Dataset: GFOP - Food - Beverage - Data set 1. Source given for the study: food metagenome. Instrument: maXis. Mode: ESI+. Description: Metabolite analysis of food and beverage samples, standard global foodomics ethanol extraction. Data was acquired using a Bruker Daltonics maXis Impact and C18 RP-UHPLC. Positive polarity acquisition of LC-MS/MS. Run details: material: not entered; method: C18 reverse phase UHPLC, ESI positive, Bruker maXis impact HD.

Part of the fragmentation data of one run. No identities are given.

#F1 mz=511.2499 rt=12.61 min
121.062:37 123.039:100 137.056:52 153.052:32 163.071:32 177.087:23 179.067:44 181.083:38 191.066:25 193.082:55 195.100:34 197.076:47 205.082:23 207.097:26 209.078:83 211.094:40 221.114:27 223.093:55 235.126:35 237.108:66 239.088:22 239.120:29 249.107:22 251.123:43 253.106:34 253.139:27 265.105:38 267.118:56 283.114:30 293.134:28 295.149:27 307.150:24 323.148:25 509.253:47 509.309:24 511.251:40

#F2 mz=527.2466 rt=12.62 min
123.040:100 125.018:15 137.056:38 153.052:14 163.072:17 165.051:18 177.087:19 179.066:27 181.083:52 193.083:44 195.098:28 197.076:46 207.098:18 209.078:82 210.081:22 211.093:20 223.092:45 235.129:22 237.108:46 251.086:19 251.123:21 253.102:18 253.141:15 265.104:19 267.119:42 279.120:22 281.136:18 283.113:35 291.152:15 293.136:18 295.148:33 307.150:16 323.144:15 341.152:19 525.276:16 527.245:17

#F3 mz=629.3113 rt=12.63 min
123.040:100 137.055:69 179.065:26 181.082:64 183.061:29 193.081:39 195.096:28 197.077:80 209.077:88 211.092:24 223.092:41 235.131:25 237.106:57 251.086:21 251.124:31 253.102:44 255.119:44 265.104:22 267.120:35 271.113:27 281.135:23 293.133:34 295.151:38 309.165:22 311.145:64 313.160:25 323.144:81 325.160:52 327.141:46 329.154:88 339.140:37 341.157:44 357.151:35 369.153:23 369.187:35 627.305:22

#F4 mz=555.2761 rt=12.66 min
123.040:99 137.056:43 153.052:20 164.077:16 179.066:33 179.102:22 181.082:48 193.081:39 195.097:40 197.077:44 207.096:15 209.077:49 223.092:33 235.127:23 237.108:100 239.088:17 251.123:32 253.104:41 253.139:18 255.117:31 267.121:24 277.140:32 281.133:24 283.111:19 291.155:17 293.132:25 295.115:37 295.149:27 307.147:23 309.128:23 309.167:17 311.145:49 323.143:25 367.171:16 553.297:30 555.281:27

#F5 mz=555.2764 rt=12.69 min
121.060:21 123.040:100 137.055:39 163.070:22 177.087:26 179.067:26 179.102:21 181.081:50 191.066:18 193.080:36 195.098:42 197.076:44 209.077:63 211.091:19 221.113:21 223.092:29 235.130:33 237.108:60 251.124:45 253.104:24 255.119:27 265.104:17 267.118:27 281.136:22 283.112:24 293.133:20 295.114:39 295.149:54 297.129:21 307.151:29 309.131:19 311.144:32 329.155:18 351.176:18 552.630:17 553.298:30

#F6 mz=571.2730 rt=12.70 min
123.040:100 137.055:66 138.061:23 164.078:22 179.067:65 181.083:81 193.081:54 195.097:38 197.076:64 209.077:63 211.091:20 223.091:33 235.129:19 237.108:58 249.107:19 251.124:41 253.103:43 253.139:26 255.120:22 265.103:28 267.118:44 271.112:30 283.112:30 293.133:29 295.150:40 297.131:21 309.132:25 309.156:19 311.145:39 323.148:27 325.159:28 327.139:31 329.159:46 341.155:20 569.290:22 571.268:28

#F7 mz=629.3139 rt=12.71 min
123.040:100 137.055:52 165.050:20 177.086:14 179.066:19 181.082:51 193.083:37 195.097:29 197.078:40 209.076:43 211.094:18 221.113:15 223.088:22 237.109:39 251.123:19 253.104:20 255.118:21 267.119:18 293.136:18 295.113:21 295.149:27 297.128:14 309.131:17 309.169:15 311.144:31 323.144:45 325.161:24 329.156:59 341.155:28 367.170:22 369.187:18 385.180:16 627.306:15 627.327:15 627.536:18 629.313:24

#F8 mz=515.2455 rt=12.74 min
121.060:17 123.040:100 124.046:14 137.055:75 165.051:23 177.088:20 179.065:22 179.103:19 181.081:47 193.082:22 195.097:26 197.076:74 207.098:14 209.076:60 211.094:19 221.109:15 223.093:26 235.128:16 237.108:52 239.086:13 251.089:15 251.123:27 253.103:22 253.138:13 255.116:14 267.119:36 269.133:14 271.113:20 283.112:23 293.136:14 295.148:25 311.145:23 325.163:16 329.155:14 357.153:15 513.266:17

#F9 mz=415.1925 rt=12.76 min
123.041:90 124.045:7 125.019:12 137.055:25 139.068:7 165.052:18 165.087:8 167.028:9 179.066:26 181.082:24 183.061:16 191.067:6 193.083:20 195.096:11 197.076:29 207.099:22 209.077:100 213.106:8 221.113:9 223.093:37 235.090:8 237.107:15 239.093:8 251.087:22 253.106:10 255.119:33 265.100:7 267.117:16 283.113:24 307.152:7 311.144:7 413.174:16 413.214:9 413.282:10 413.324:9 415.190:14

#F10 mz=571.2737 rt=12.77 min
121.061:22 123.040:100 137.055:63 163.072:25 165.052:30 177.086:24 179.066:31 179.104:17 181.081:59 193.080:35 195.099:47 197.077:64 209.077:72 211.092:26 221.111:20 223.089:31 235.130:17 237.109:77 237.144:18 249.106:17 251.087:20 251.124:29 253.104:24 255.121:30 265.101:19 267.119:46 295.114:28 295.151:41 297.131:20 309.130:18 309.167:31 311.145:37 323.147:23 325.160:29 329.159:35 569.293:18

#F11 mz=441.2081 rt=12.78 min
121.061:27 123.040:100 137.055:59 149.058:12 163.072:22 164.078:12 165.050:14 177.086:23 179.066:38 179.102:17 181.081:33 191.066:12 193.081:49 195.098:27 197.076:34 207.097:14 209.077:58 221.075:13 221.114:20 223.092:38 235.128:36 237.108:75 239.088:15 251.088:13 251.124:45 253.104:28 253.134:14 255.117:27 267.120:28 281.136:14 283.115:19 293.133:15 295.150:33 311.144:29 439.192:12 439.227:15

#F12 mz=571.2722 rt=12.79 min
121.061:23 123.040:100 137.056:45 151.071:16 177.088:27 179.066:32 181.081:48 193.083:20 195.097:40 197.077:49 207.097:19 209.077:57 211.092:27 223.093:45 235.128:23 237.108:66 251.086:24 251.124:21 253.103:21 253.142:17 255.118:24 265.104:22 267.119:33 271.112:19 279.117:17 295.151:44 297.129:18 307.148:16 309.165:22 311.144:53 323.147:25 325.161:23 327.138:18 329.156:33 341.156:17 569.291:22

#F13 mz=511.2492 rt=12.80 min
121.061:25 123.039:85 137.054:37 153.052:17 165.051:31 179.066:34 179.103:25 181.082:30 191.066:20 193.081:48 195.098:38 197.077:25 209.076:100 211.091:24 219.099:17 223.094:32 235.128:30 237.107:60 249.109:39 251.088:17 251.124:44 253.102:26 265.105:18 267.119:62 283.114:19 293.136:20 295.116:17 295.150:23 307.151:19 309.163:24 311.146:23 323.145:25 325.162:25 337.159:18 509.254:29 511.251:22

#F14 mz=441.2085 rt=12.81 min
121.060:28 123.039:100 137.055:18 151.067:10 163.069:20 165.049:18 177.087:26 179.066:37 179.103:31 181.082:44 183.062:15 193.081:48 195.097:23 197.077:38 209.076:56 211.094:13 221.113:12 223.094:23 225.073:11 235.092:11 235.128:31 237.108:55 239.088:11 251.089:19 251.124:24 253.102:20 253.137:10 255.118:22 267.120:15 283.112:19 293.134:16 295.149:22 309.128:11 311.145:28 439.228:31 441.211:14

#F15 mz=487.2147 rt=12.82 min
121.061:17 123.040:93 137.055:52 138.064:11 139.071:13 165.050:9 179.066:23 179.102:10 181.080:35 183.062:12 193.084:9 195.095:16 197.076:46 209.078:100 210.084:9 221.112:12 223.092:30 237.111:12 239.088:13 249.109:15 251.089:11 251.126:11 253.104:23 255.117:24 265.101:23 267.120:21 269.134:11 279.154:12 281.131:8 283.113:23 295.145:12 297.130:19 311.143:11 323.146:9 357.150:10 485.233:9

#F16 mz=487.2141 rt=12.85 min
121.062:10 123.040:63 137.056:34 165.048:12 179.065:12 181.082:25 193.082:18 195.097:23 197.076:56 207.101:9 209.077:100 210.080:13 211.092:14 221.108:10 223.093:35 235.126:11 237.106:16 251.087:11 251.127:10 253.105:16 255.116:21 265.103:14 267.118:18 271.114:12 281.137:13 283.112:30 293.132:11 297.130:15 323.148:12 325.125:11 325.161:11 357.157:9 397.179:10 485.233:11 485.261:12 485.395:11

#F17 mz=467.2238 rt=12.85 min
121.061:21 123.040:100 137.056:21 163.072:26 165.049:18 177.085:24 179.064:32 179.102:28 181.083:33 193.081:38 195.096:35 197.077:28 205.083:15 207.101:15 209.077:63 221.114:29 223.092:54 235.129:26 237.108:72 249.108:21 251.124:26 255.117:16 263.122:19 265.102:17 267.116:29 277.139:32 295.118:16 295.151:37 307.152:21 311.143:22 325.160:24 335.181:18 407.204:28 465.235:59 465.283:26 467.227:22

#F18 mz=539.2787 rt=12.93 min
121.061:23 123.040:100 137.055:48 163.072:21 177.086:20 179.066:46 181.082:60 191.068:20 193.083:36 195.097:49 197.078:38 209.076:67 211.091:25 221.115:22 223.091:42 235.128:37 237.108:89 239.087:25 251.123:32 253.104:24 267.118:31 277.141:21 279.120:44 282.275:29 283.115:26 293.135:50 295.113:46 295.150:42 309.165:23 311.146:27 323.147:25 351.181:26 409.215:29 537.256:53 537.301:24 539.272:38

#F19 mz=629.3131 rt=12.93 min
123.040:100 137.055:55 177.088:14 179.068:21 179.103:15 181.083:24 193.080:21 195.098:33 197.076:57 209.077:36 223.095:27 235.129:14 237.109:53 239.087:17 251.123:24 253.102:21 255.118:23 265.101:17 267.118:24 281.132:14 283.111:19 295.116:14 295.152:26 309.129:19 311.145:24 323.145:41 325.159:25 327.142:19 329.158:34 339.140:19 341.155:31 357.152:19 367.172:18 369.189:17 627.306:25 627.533:19

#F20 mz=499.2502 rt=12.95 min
123.039:100 137.055:24 163.071:19 165.050:16 177.088:21 179.066:36 179.101:13 181.083:42 193.083:33 195.097:40 197.076:28 207.098:14 209.078:49 221.113:19 223.091:31 235.128:21 237.108:71 251.090:15 251.125:25 253.104:29 255.117:12 265.105:12 267.121:19 279.117:13 283.113:18 291.153:12 293.137:16 295.149:23 307.150:17 309.129:13 309.167:26 311.146:14 369.187:13 497.231:17 497.272:15 499.252:21

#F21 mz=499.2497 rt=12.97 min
121.060:24 123.039:100 137.056:29 153.050:13 163.071:23 165.052:13 177.087:18 179.067:49 179.101:25 181.081:43 193.082:38 195.096:27 197.078:54 209.076:35 211.092:14 221.111:19 223.092:29 235.131:23 237.109:80 238.112:13 239.087:19 251.124:40 253.102:25 255.119:20 267.119:23 277.139:14 279.117:13 283.115:15 293.136:21 295.146:23 309.167:25 341.156:13 351.177:15 369.183:15 497.267:29 499.247:26

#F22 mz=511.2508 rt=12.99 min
121.061:22 123.040:100 137.055:45 163.069:17 179.066:48 179.104:29 181.082:45 193.082:60 195.097:21 197.075:52 205.079:19 207.100:28 209.077:63 211.092:26 221.112:32 223.093:52 235.094:19 235.131:31 237.108:82 239.085:18 249.108:17 251.088:24 251.124:39 253.101:29 253.138:25 265.105:18 265.138:20 267.119:60 279.118:19 283.114:23 295.152:35 309.166:19 323.148:20 351.176:23 509.261:53 511.249:31

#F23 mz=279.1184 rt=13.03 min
125.094:7 165.088:9 191.069:7 201.045:6 205.078:6 207.062:6 221.113:37 222.119:8 223.088:5 223.128:7 277.103:31 277.138:22 277.175:38 279.119:100

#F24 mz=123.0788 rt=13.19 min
67.056:6 77.038:24 78.043:6 79.052:32 80.057:11 81.070:6 83.059:4 89.034:5 91.052:6 92.050:6 93.066:6 94.063:9 95.049:10 95.085:6 101.947:5 103.051:7 105.042:12 106.064:76 107.047:25 107.072:28 108.054:23 108.078:7 116.971:11 120.079:34 121.087:83 123.079:100

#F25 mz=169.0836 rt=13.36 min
67.932:6 70.957:13 71.929:8 72.936:17 84.958:100 88.906:9 90.902:12 90.943:7 91.053:11 96.934:8 97.969:11 109.064:9 113.964:6 120.954:6 157.014:5
